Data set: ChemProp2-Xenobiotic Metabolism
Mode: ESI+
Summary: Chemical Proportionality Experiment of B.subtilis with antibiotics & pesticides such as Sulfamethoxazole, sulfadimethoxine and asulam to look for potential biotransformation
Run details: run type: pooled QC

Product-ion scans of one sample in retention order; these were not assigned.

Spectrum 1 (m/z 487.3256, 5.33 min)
64.0745/18%; 72.1024/17%; 74.0971/100%; 125.9619/14%; 153.0379/17%; 192.9845/19%; 213.9072/16%; 217.9628/95%; 303.3185/27%; 429.3174/76%; 437.5299/17%

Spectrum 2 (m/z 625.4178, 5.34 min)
74.0971/100%; 147.1857/9%; 183.1624/25%; 185.1594/35%

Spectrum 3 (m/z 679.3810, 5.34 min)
74.0971/60%; 96.0789/10%; 132.0552/100%; 134.0523/21%; 147.1851/5%; 183.1624/20%; 205.1444/15%; 218.1452/5%; 241.1213/12%; 243.1182/6%; 350.1859/7%; 352.1837/7%

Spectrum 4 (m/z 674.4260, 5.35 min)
74.0971/100%; 147.1859/11%; 183.1625/72%; 185.1596/15%

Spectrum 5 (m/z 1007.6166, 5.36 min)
74.0971/100%; 147.1857/22%; 183.1623/95%; 185.1593/71%; 219.1916/13%; 267.7810/6%; 294.2238/8%; 303.3077/5%; 362.0945/6%; 401.2964/9%; 403.2890/38%; 405.2872/29%; 769.4188/5%; 807.6490/6%

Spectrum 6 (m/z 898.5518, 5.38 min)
74.0971/100%; 75.1003/5%; 132.0551/4%; 147.1860/23%; 183.1625/81%; 184.1657/7%; 185.1593/78%; 186.1626/4%; 294.2258/7%; 403.2913/20%; 405.2891/18%

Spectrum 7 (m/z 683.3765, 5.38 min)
74.0971/100%; 96.0789/15%; 132.0552/96%; 134.0523/91%; 147.1858/5%; 183.1629/16%; 185.1593/21%; 205.1444/13%; 207.1420/12%; 241.1215/6%; 243.1178/18%; 245.1152/5%; 352.1843/13%; 354.1810/9%

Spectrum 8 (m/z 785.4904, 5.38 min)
74.0971/100%; 147.1859/14%; 183.1624/86%; 185.1593/40%; 292.2266/5%; 294.2245/4%; 401.2932/7%; 403.2906/10%

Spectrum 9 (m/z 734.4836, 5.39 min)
74.0971/100%; 147.1857/12%; 183.1624/53%; 185.1593/48%

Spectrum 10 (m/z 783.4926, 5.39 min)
74.0971/100%; 147.1859/16%; 183.1625/98%; 185.1595/18%; 292.2274/7%; 401.2939/13%; 403.2923/7%

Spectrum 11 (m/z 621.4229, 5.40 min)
74.0971/100%; 147.1857/10%; 183.1624/51%; 185.1594/13%

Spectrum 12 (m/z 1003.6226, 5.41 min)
74.0971/64%; 147.1856/16%; 183.1624/100%; 185.1595/28%; 292.2274/6%; 294.2238/5%; 401.2942/27%; 403.2911/28%; 405.2882/5%

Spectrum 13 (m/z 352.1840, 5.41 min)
74.0971/100%; 96.0787/15%; 132.0553/43%; 134.0525/20%

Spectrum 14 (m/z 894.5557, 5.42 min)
74.0971/86%; 147.1857/17%; 183.1624/100%; 185.1594/33%; 292.2280/5%; 294.2249/5%; 401.2941/16%; 403.2914/24%; 405.2890/4%

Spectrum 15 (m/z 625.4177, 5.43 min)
74.0971/100%; 147.1858/9%; 183.1625/25%; 185.1594/36%

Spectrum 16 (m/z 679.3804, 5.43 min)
74.0971/58%; 96.0789/10%; 132.0553/100%; 134.0523/20%; 183.1625/20%; 185.1595/4%; 205.1445/16%; 241.1210/12%; 243.1179/6%; 350.1864/6%; 352.1838/7%

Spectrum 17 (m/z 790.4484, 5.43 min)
74.0971/77%; 80.9484/7%; 96.0790/11%; 132.0553/100%; 134.0522/34%; 147.1853/6%; 183.1622/23%; 185.1593/17%; 205.1445/17%; 207.1407/9%; 241.1191/8%; 243.1183/14%; 350.1876/17%; 352.1841/35%

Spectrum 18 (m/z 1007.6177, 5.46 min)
74.0971/89%; 147.1857/26%; 183.1625/100%; 184.1652/7%; 185.1595/86%; 282.3492/4%; 292.2283/5%; 294.2242/7%; 401.2926/10%; 403.2911/39%; 404.2977/4%; 405.2887/33%

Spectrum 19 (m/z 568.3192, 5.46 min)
74.0971/66%; 96.0787/10%; 132.0552/100%; 183.1624/10%; 205.1438/8%; 241.1221/6%

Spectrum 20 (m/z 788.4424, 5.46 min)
74.0971/100%; 96.0789/6%; 132.0553/90%; 134.0520/16%; 147.1862/10%; 183.1624/42%; 184.1658/9%; 185.1596/18%; 186.1629/10%; 205.1447/17%; 241.1217/17%; 243.1179/6%; 350.1871/28%; 352.1820/17%

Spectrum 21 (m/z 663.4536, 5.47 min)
57.0707/21%; 74.0971/13%; 227.1110/5%; 327.0782/34%; 383.1410/44%; 439.2035/68%; 495.2664/100%; 551.3284/37%; 607.3917/9%; 663.4636/14%

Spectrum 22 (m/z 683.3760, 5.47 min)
74.0971/95%; 96.0789/14%; 132.0552/100%; 134.0523/92%; 147.1857/6%; 183.1627/16%; 185.1593/19%; 205.1439/13%; 207.1408/12%; 218.0715/14%; 243.1181/16%; 245.1158/4%; 352.1824/13%; 354.1799/13%

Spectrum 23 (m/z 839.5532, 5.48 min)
74.0971/99%; 109.0683/6%; 147.1862/16%; 164.8268/6%; 183.1625/100%; 185.1602/15%; 292.2281/10%; 401.2924/7%; 403.2903/10%; 426.9200/6%; 698.8394/6%; 751.7484/6%

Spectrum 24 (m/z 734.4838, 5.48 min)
74.0971/100%; 147.1857/13%; 183.1624/51%; 185.1594/47%

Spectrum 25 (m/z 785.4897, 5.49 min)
74.0971/100%; 147.1859/12%; 183.1624/87%; 185.1593/33%; 292.2272/4%; 294.2250/5%; 403.2905/10%

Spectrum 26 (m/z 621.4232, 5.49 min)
74.0971/100%; 147.1857/9%; 183.1624/47%; 185.1593/11%

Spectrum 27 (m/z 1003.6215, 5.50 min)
74.0971/65%; 147.1858/13%; 183.1625/100%; 185.1595/29%; 292.2284/6%; 401.2945/24%; 403.2910/29%; 405.2889/4%

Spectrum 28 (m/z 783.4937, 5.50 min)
74.0971/100%; 147.1857/14%; 183.1625/97%; 185.1595/16%; 292.2275/7%; 401.2928/10%; 403.2915/8%

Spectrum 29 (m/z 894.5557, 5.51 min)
74.0971/85%; 147.1858/16%; 183.1625/100%; 185.1595/32%; 292.2279/6%; 294.2254/4%; 401.2945/16%; 403.2915/24%; 405.2892/5%

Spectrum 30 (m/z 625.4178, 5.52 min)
74.0971/100%; 147.1858/8%; 183.1625/27%; 185.1595/37%

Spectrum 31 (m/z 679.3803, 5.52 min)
74.0971/60%; 96.0789/10%; 132.0553/100%; 134.0523/19%; 183.1625/20%; 185.1594/5%; 205.1443/16%; 241.1210/14%; 243.1182/7%; 350.1872/8%; 352.1838/8%

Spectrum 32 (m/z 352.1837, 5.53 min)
74.0971/100%; 96.0790/20%; 132.0553/45%; 134.0523/19%

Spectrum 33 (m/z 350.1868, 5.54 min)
74.0971/100%; 96.0789/17%; 132.0553/66%

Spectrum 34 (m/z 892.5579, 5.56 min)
74.0971/76%; 147.1857/14%; 183.1624/100%; 185.1594/13%; 292.2280/6%; 401.2941/24%; 403.2908/13%

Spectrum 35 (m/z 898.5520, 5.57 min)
74.0971/100%; 147.1859/17%; 183.1623/78%; 184.1658/8%; 185.1594/70%; 220.2746/9%; 294.2254/10%; 401.2903/4%; 403.2923/24%; 405.2891/21%; 407.2848/5%

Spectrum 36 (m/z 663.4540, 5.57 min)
57.0707/25%; 74.0971/12%; 227.1110/4%; 303.3249/5%; 327.0783/38%; 383.1408/51%; 439.2037/69%; 495.2663/100%; 551.3277/38%; 607.3906/10%; 663.4626/6%

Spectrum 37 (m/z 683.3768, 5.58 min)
74.0971/100%; 96.0787/13%; 132.0553/98%; 134.0523/98%; 147.1855/6%; 183.1619/19%; 185.1597/19%; 205.1444/16%; 207.1414/12%; 217.8982/8%; 217.9239/22%; 243.1181/15%; 352.1822/7%; 354.1810/7%

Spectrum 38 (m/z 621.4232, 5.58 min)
74.0971/100%; 147.1857/9%; 183.1624/48%; 185.1594/12%

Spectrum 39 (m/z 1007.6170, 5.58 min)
74.0971/100%; 122.0028/4%; 147.1856/21%; 183.1625/89%; 185.1597/73%; 186.1633/5%; 303.3399/5%; 397.0770/5%; 401.2933/9%; 403.2909/29%; 405.2883/25%; 470.7356/5%; 550.2235/5%; 718.8531/5%

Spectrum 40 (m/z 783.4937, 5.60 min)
74.0971/92%; 147.1858/10%; 183.1624/100%; 185.1593/14%; 219.1112/7%; 292.2273/6%; 294.2230/4%; 401.2930/7%; 403.2904/6%

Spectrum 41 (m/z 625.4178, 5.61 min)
74.0971/100%; 147.1858/9%; 183.1624/26%; 185.1594/36%

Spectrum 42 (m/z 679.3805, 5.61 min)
74.0971/56%; 96.0787/8%; 132.0552/100%; 134.0522/19%; 147.1853/4%; 183.1625/18%; 205.1444/17%; 241.1208/10%; 243.1174/7%; 350.1877/7%; 352.1848/8%

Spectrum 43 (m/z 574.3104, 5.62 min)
69.0720/6%; 74.0971/100%; 96.0786/11%; 109.8870/6%; 132.0552/54%; 134.0523/67%; 185.1591/8%; 220.0517/6%; 286.0355/6%; 327.1193/6%; 436.1590/6%

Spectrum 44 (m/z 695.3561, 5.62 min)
74.0971/17%; 112.0526/19%; 148.0291/100%; 150.0263/25%; 183.1617/5%; 303.3250/5%; 366.1609/4%

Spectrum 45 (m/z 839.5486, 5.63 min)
74.0108/6%; 74.0971/100%; 147.1851/13%; 183.1623/76%; 185.1590/13%; 303.3187/18%; 403.2894/6%; 544.7771/6%

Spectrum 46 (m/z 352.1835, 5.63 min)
74.0971/100%; 96.0789/16%; 132.0553/39%; 134.0523/20%; 217.8349/8%

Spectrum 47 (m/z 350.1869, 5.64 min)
74.0971/100%; 96.0789/15%; 132.0552/67%; 218.1639/4%; 218.1885/4%

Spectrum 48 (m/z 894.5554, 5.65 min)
74.0971/88%; 147.1857/17%; 183.1624/100%; 185.1593/32%; 292.2285/6%; 294.2256/4%; 401.2935/14%; 403.2917/21%

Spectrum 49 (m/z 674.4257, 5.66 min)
57.0706/4%; 74.0971/100%; 147.1855/10%; 183.1624/58%; 185.1594/10%; 303.3245/5%

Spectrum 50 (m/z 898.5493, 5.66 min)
74.0971/100%; 132.0553/5%; 147.1858/19%; 183.1625/78%; 184.1660/6%; 185.1594/72%; 218.0770/17%; 292.2282/5%; 294.2246/8%; 303.3303/7%; 401.2928/6%; 403.2920/24%; 405.2878/28%; 407.2894/4%

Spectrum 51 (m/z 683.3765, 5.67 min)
74.0972/94%; 96.0785/14%; 132.0551/100%; 134.0523/87%; 147.1844/5%; 183.1621/16%; 185.1589/18%; 205.1448/12%; 207.1407/15%; 241.1195/5%; 243.1174/16%; 303.3405/5%; 352.1839/9%; 354.1805/9%

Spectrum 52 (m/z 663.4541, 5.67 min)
57.0706/24%; 74.0971/16%; 227.1111/5%; 327.0780/35%; 383.1413/44%; 439.2037/58%; 495.2661/100%; 551.3294/40%; 607.3929/8%; 663.4600/5%

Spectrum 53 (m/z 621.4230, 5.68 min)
74.0971/100%; 147.1858/9%; 183.1624/50%; 185.1594/12%

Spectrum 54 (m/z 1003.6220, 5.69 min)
74.0971/61%; 91.0578/5%; 147.1858/16%; 183.1625/100%; 184.1651/5%; 185.1594/24%; 292.2273/5%; 303.3436/5%; 401.2939/22%; 403.2918/28%

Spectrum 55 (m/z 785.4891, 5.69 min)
74.0971/100%; 147.1855/12%; 183.1625/73%; 185.1592/32%; 401.2938/5%; 403.2916/9%

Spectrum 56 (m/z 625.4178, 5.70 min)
74.0971/100%; 147.1859/8%; 183.1624/24%; 185.1594/34%

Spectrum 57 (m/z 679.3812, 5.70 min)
74.0971/56%; 96.0790/9%; 132.0553/100%; 134.0523/21%; 183.1625/18%; 185.1597/6%; 205.1442/16%; 219.8808/4%; 241.1209/12%; 243.1182/5%; 350.1869/9%; 352.1854/6%

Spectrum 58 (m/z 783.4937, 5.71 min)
57.0706/5%; 74.0971/98%; 147.1856/14%; 183.1625/100%; 185.1594/15%; 292.2281/11%; 294.2255/5%; 401.2941/16%; 403.2899/9%; 610.6495/4%

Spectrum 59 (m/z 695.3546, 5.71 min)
74.0971/16%; 112.0526/19%; 148.0291/100%; 150.0264/23%; 183.1625/6%; 217.7607/10%; 366.1597/5%; 368.1569/4%

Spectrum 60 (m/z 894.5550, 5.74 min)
74.0971/94%; 147.1856/18%; 183.1625/100%; 185.1593/35%; 292.2283/6%; 294.2254/6%; 401.2938/19%; 403.2914/27%; 405.2899/5%
